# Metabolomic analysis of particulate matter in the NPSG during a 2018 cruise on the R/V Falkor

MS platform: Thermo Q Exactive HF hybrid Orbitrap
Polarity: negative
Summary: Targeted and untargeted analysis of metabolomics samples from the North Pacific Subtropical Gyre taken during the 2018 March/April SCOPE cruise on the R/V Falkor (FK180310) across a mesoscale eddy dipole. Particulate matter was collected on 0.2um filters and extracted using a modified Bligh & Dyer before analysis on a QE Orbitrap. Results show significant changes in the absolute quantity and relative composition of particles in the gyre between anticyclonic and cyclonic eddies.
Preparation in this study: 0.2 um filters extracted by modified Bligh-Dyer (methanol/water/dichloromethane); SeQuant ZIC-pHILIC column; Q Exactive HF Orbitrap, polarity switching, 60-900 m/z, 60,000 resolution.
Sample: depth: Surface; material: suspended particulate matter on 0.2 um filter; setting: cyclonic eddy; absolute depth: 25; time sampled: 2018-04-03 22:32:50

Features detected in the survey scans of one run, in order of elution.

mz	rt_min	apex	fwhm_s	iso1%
162.067	1.77	3.3e5	7	-
122.035	1.77	3.0e5	6	-
133.051	1.77	2.8e5	29	-
95.024	1.77	2.1e5	6	-
144.056	1.77	2.0e5	7	-
99.019	1.77	1.9e5	9	-
146.071	1.77	1.7e5	10	-
93.008	1.77	1.5e5	40	-
375.263	1.77	1.5e5	14	-
202.073	1.77	1.5e5	7	-
134.071	1.77	1.3e5	8	-
97.040	1.77	1.2e5	13	-
159.102	1.77	9.8e4	11	-
139.075	1.77	9.6e4	9	-
108.056	1.77	9.6e4	7	-
241.072	1.77	8.5e4	7	-
183.102	1.78	2.4e5	10	-
61.010	1.78	2.0e5	29	-
260.122	1.78	1.7e5	64	-
185.118	1.80	1.5e5	34	-
261.135	1.80	1.4e5	52	-
183.066	1.80	1.3e5	6	-
108.019	1.80	1.2e5	6	-
167.071	1.80	9.0e4	8	-
245.140	1.81	1.9e5	59	-
301.166	1.81	1.5e5	23	-
242.176	1.83	4.4e5	6	-
123.901	1.83	2.4e5	25	-
74.024	1.83	1.4e5	24	-
285.135	1.83	1.4e5	78	-
351.167	1.83	1.0e5	8	-
273.135	1.84	5.4e5	124	-
275.150	1.84	2.8e5	29	-
217.072	1.84	2.1e5	50	-
365.182	1.84	1.6e5	5	-
166.050	1.84	1.4e5	27	-
283.119	1.84	1.2e5	10	-
60.870	1.86	5.4e5	13	-
361.188	1.86	1.3e5	6	-
131.035	1.87	4.9e5	6	-
118.040	1.87	4.9e5	14	-
243.124	1.87	4.7e5	119	-
129.091	1.87	4.7e5	17	-
377.279	1.87	2.0e5	18	-
255.088	1.87	1.1e5	17	-
114.935	1.89	5.6e5	13	-
239.140	1.89	1.4e5	7	-
317.125	1.89	1.2e5	13	-
107.049	1.89	1.0e5	9	-
257.140	1.90	2.4e5	14	-
329.161	1.90	2.0e5	60	-
115.003	1.90	1.1e5	11	-
199.061	1.90	1.1e5	17	-
61.003	1.92	3.0e5	8	-
207.012	1.92	2.9e5	5	-
383.096	1.92	2.4e5	4	-
277.166	1.92	1.8e5	36	-
293.125	1.92	1.8e5	18	-
299.114	1.92	1.5e5	43	-
229.108	1.94	2.6e5	27	-
122.966	1.94	1.3e5	7	-
117.018	1.94	1.2e5	28	-
114.935	1.95	5.8e5	19	-
111.019	1.95	1.8e5	14	-
393.274	1.95	1.4e5	17	-
96.008	1.95	1.4e5	11	-
109.040	1.97	7.0e5	6	-
61.027	1.97	2.8e5	45	-
405.213	1.97	2.0e5	15	-
287.150	1.97	1.3e5	23	-
213.073	1.97	1.2e5	7	-
161.045	1.97	8.5e4	12	-
145.086	1.98	1.6e5	29	-
112.985	1.98	1.6e5	8	-
78.918	1.98	1.2e5	15	-
215.092	2.00	7.0e5	129	-
168.004	2.00	2.5e5	23	-
123.044	2.00	1.3e5	27	-
87.008	2.01	6.7e5	265	-
171.102	2.01	4.4e5	17	-
187.097	2.01	3.8e5	44	-
284.268	2.01	3.0e5	29	-
199.097	2.01	2.1e5	21	-
349.187	2.01	1.7e5	28	-
325.185	2.01	1.3e5	17	-
336.328	2.01	1.2e5	13	-
213.113	2.01	1.1e5	25	-
185.081	2.03	5.8e5	26	-
271.119	2.03	3.2e5	121	-
273.098	2.03	3.0e5	142	-
136.076	2.03	2.5e5	14	-
83.049	2.03	1.9e5	74	-
124.998	2.03	1.4e5	36	-
343.177	2.03	1.0e5	8	-
219.087	2.04	5.7e5	160	-
217.108	2.04	5.2e5	11	-
291.145	2.04	5.1e5	14	-
219.124	2.04	4.0e5	5	-
335.172	2.04	4.0e5	17	-
157.086	2.04	3.0e5	8	-
303.145	2.04	2.4e5	31	-
173.118	2.04	2.1e5	5	-
363.166	2.04	1.7e5	18	-
125.060	2.04	1.4e5	36	-
167.071	2.04	1.2e5	8	-
96.969	2.04	1.1e5	13	-
365.182	2.04	1.1e5	6	-
189.113	2.04	1.0e5	8	-
245.103	2.06	6.2e5	7	-
143.070	2.06	5.0e5	56	-
201.077	2.06	4.8e5	7	-
237.124	2.06	4.0e5	94	-
180.033	2.06	2.6e5	7	-
305.125	2.06	2.5e5	40	-
243.087	2.06	2.1e5	33	-
99.019	2.06	1.8e5	8	-
127.075	2.06	1.8e5	17	-
231.124	2.06	1.6e5	21	-
183.066	2.06	1.4e5	12	-
100.039	2.06	1.3e5	43	-
60.016	2.06	1.3e5	5	-
317.125	2.06	1.1e5	6	-
283.119	2.06	9.0e4	9	-
247.119	2.07	2.2e5	43	-
261.135	2.07	1.6e5	24	-
243.160	2.07	1.4e5	28	-
269.103	2.07	9.2e4	9	-
389.182	2.07	9.1e4	9	-
231.087	2.09	5.4e5	97	-
275.114	2.09	3.8e5	41	-
169.086	2.09	1.9e5	21	-
141.055	2.09	8.5e4	8	-
200.173	2.10	1.3e5	25	-
153.091	2.10	1.0e5	7	-
134.981	2.10	8.4e4	5	-
167.087	2.12	1.6e5	16	-
131.070	2.12	1.5e5	19	-
185.045	2.12	1.0e5	13	-
60.870	2.13	5.9e5	4	-
227.430	2.13	2.2e5	17	-
293.161	2.13	1.5e5	21	-
205.108	2.13	1.5e5	31	-
82.029	2.15	4.7e5	8	-
75.993	2.15	3.4e5	47	-
165.019	2.15	2.4e5	50	-
114.019	2.15	1.6e5	4	-
60.974	2.15	1.5e5	11	-
95.024	2.15	1.4e5	17	-
122.060	2.15	1.2e5	12	-
150.055	2.15	1.2e5	26	-
96.008	2.16	1.4e5	14	-
215.128	2.16	1.3e5	5	-
118.040	2.18	2.9e5	8	-
247.082	2.19	1.8e5	38	-
321.156	2.19	1.1e5	23	-
206.075	2.21	1.2e5	28	-
97.028	2.21	1.0e5	5	-
225.113	2.21	8.3e4	9	-
117.018	2.22	1.4e5	17	-
290.133	2.22	1.2e5	7	-
227.202	2.22	1.1e5	5	-
199.134	2.22	1.1e5	13	-
169.050	2.22	1.1e5	24	-
191.092	2.24	1.8e5	134	-
172.976	2.24	1.8e5	32	-
132.983	2.25	3.5e5	26	-
96.969	2.25	1.0e5	17	-
129.055	2.27	6.0e5	153	-
150.066	2.27	3.3e5	14	-
166.050	2.27	1.3e5	26	-
227.427	2.30	2.3e5	29	-
61.009	2.30	1.6e5	15	-
101.060	2.31	4.8e5	47	-
114.935	2.31	4.6e5	5	-
209.045	2.31	2.8e5	15	-
260.122	2.31	1.3e5	6	-
231.124	2.31	9.5e4	9	-
148.961	2.33	1.9e5	19	-
110.035	2.35	1.8e5	12	-
134.981	2.35	1.6e5	11	-
203.056	2.35	1.4e5	17	-
239.140	2.35	1.3e5	29	-
150.055	2.35	9.0e4	8	-
61.017	2.38	3.2e5	7	-
329.161	2.38	1.6e5	27	-
285.135	2.38	1.3e5	11	-
122.967	2.38	1.0e5	17	-
92.021	2.38	9.5e4	6	-
68.013	2.39	5.2e5	7	-
65.013	2.39	5.0e5	11	-
92.024	2.39	5.0e5	5	-
134.035	2.39	4.1e5	5	-
163.062	2.39	3.4e5	6	-
99.019	2.39	2.0e5	11	-
186.078	2.39	1.8e5	11	-
162.066	2.39	1.8e5	11	-
122.060	2.39	1.4e5	31	-
74.024	2.39	1.2e5	11	-
61.036	2.41	2.8e5	122	-
169.008	2.41	1.8e5	16	-
